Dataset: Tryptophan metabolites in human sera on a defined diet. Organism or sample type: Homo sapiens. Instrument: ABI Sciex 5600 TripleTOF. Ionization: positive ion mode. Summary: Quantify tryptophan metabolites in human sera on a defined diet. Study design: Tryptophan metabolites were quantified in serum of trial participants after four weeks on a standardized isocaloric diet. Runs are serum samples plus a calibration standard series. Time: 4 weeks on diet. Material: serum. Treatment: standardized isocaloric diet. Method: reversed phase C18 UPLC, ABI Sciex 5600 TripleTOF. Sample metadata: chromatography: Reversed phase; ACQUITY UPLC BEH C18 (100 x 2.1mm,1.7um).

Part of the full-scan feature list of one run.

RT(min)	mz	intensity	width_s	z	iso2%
18.36	220.135	3.1e2	9	-	-
18.36	235.193	3.1e2	14	-	-
18.36	124.098	3.1e2	34	-	-
18.36	368.430	3.0e2	11	-	-
18.36	179.198	2.8e2	14	-	-
18.36	247.268	2.4e2	14	-	-
18.36	90.513	2.2e2	18	-	-
18.36	99.976	2.0e2	18	-	-
18.36	165.180	2.0e2	12	-	-
18.36	135.129	1.9e2	14	-	-
18.36	429.424	1.9e2	74	-	-
18.36	173.095	1.8e2	25	-	-
18.36	147.131	1.7e2	16	-	-
18.36	205.109	1.6e2	16	-	-
18.36	219.197	1.3e2	18	-	-
18.36	383.329	1.3e2	16	-	-
18.36	113.142	1.3e2	18	-	-
18.36	378.368	1.3e2	21	-	-
18.36	167.049	1.3e2	11	-	-
18.36	126.971	1.3e2	7	-	-
18.36	300.177	1.2e2	21	-	-
18.36	165.108	1.1e2	14	-	-
18.36	119.097	1.1e2	7	-	-
18.36	91.061	1.0e2	16	-	-
18.36	188.075	9.1e1	39	-	-
18.36	102.100	9.0e1	21	-	-
18.36	97.072	6.6e1	18	-	-
18.36	372.363	6.5e1	23	-	-
18.36	194.136	6.2e1	18	-	-
18.36	429.374	4.6e1	25	-	-
18.40	337.206	6.5e2	16	-	-
18.40	197.174	5.8e2	12	-	-
18.40	325.248	5.4e2	14	-	-
18.40	225.208	4.7e2	14	-	-
18.40	179.161	4.6e2	12	-	-
18.40	193.178	4.3e2	12	-	-
18.40	207.196	4.2e2	12	-	-
18.40	97.109	3.8e2	14	-	-
18.40	165.143	3.3e2	12	-	-
18.40	139.162	3.1e2	12	-	-
18.40	157.138	2.2e2	14	-	-
18.40	169.139	2.2e2	14	-	-
18.40	153.142	1.6e2	18	-	-
18.40	123.127	9.6e1	14	-	-
18.40	219.234	6.7e1	16	-	-
18.40	92.736	5.7e1	9	-	-
18.40	309.241	5.5e1	16	-	-
18.40	107.094	5.0e1	21	-	-
18.40	141.105	4.4e1	39	-	-
18.44	211.192	5.4e2	12	-	-
18.44	303.263	4.4e2	14	-	-
18.44	183.156	3.6e2	14	-	-
18.44	125.143	3.5e2	12	-	-
18.44	171.155	3.1e2	14	-	-
18.44	199.190	3.0e2	12	-	-
18.44	111.126	2.9e2	14	-	-
18.44	181.176	2.3e2	12	-	-
18.44	221.249	2.2e2	14	-	-
18.44	175.165	2.2e2	18	-	-
18.44	153.179	2.2e2	12	-	-
18.44	167.159	2.1e2	14	-	-
18.44	149.146	1.5e2	16	-	-
18.44	155.121	1.3e2	14	-	-
18.44	221.214	1.1e2	12	-	-
18.44	83.091	9.4e1	14	-	-
18.44	129.102	8.1e1	14	-	-
18.44	81.075	5.1e1	41	-	-
18.44	99.089	3.9e1	28	-	-
18.44	127.123	2.9e1	11	-	-
18.48	185.173	4.4e2	14	-	-
18.48	322.305	2.5e2	9	-	-
18.48	163.165	1.7e2	14	-	-
18.48	189.183	1.7e2	14	-	-
18.48	95.093	1.4e2	14	-	-
18.48	151.127	1.3e2	18	-	-
18.48	109.110	1.2e2	18	-	-
18.48	125.105	1.1e2	23	-	-
18.48	133.113	1.1e2	14	-	-
18.48	334.200	9.8e1	9	-	-
18.48	203.199	9.4e1	16	-	-
18.48	115.085	5.3e1	14	-	-
18.48	178.177	5.1e1	44	-	-
18.48	52.009	4.2e1	11	-	-
18.52	415.323	1.2e2	18	-	-
18.52	461.375	5.2e1	14	-	-
18.52	457.410	4.4e1	14	-	-
18.52	492.520	4.3e1	14	-	-
18.52	217.218	4.2e1	23	-	-
18.52	485.377	4.0e1	16	-	-
18.52	223.192	3.6e1	14	-	-
18.55	67.033	4.6e2	85	-	-
18.55	52.021	2.7e2	83	-	-
18.55	54.036	1.1e2	25	-	-
18.55	487.416	9.8e1	18	-	-
18.55	300.179	8.2e1	57	-	-
18.55	251.155	6.5e1	25	-	-
18.55	267.151	5.5e1	32	-	-
18.55	181.141	4.5e1	25	-	-
18.55	312.364	4.2e1	23	-	-
18.55	320.238	3.8e1	21	-	-
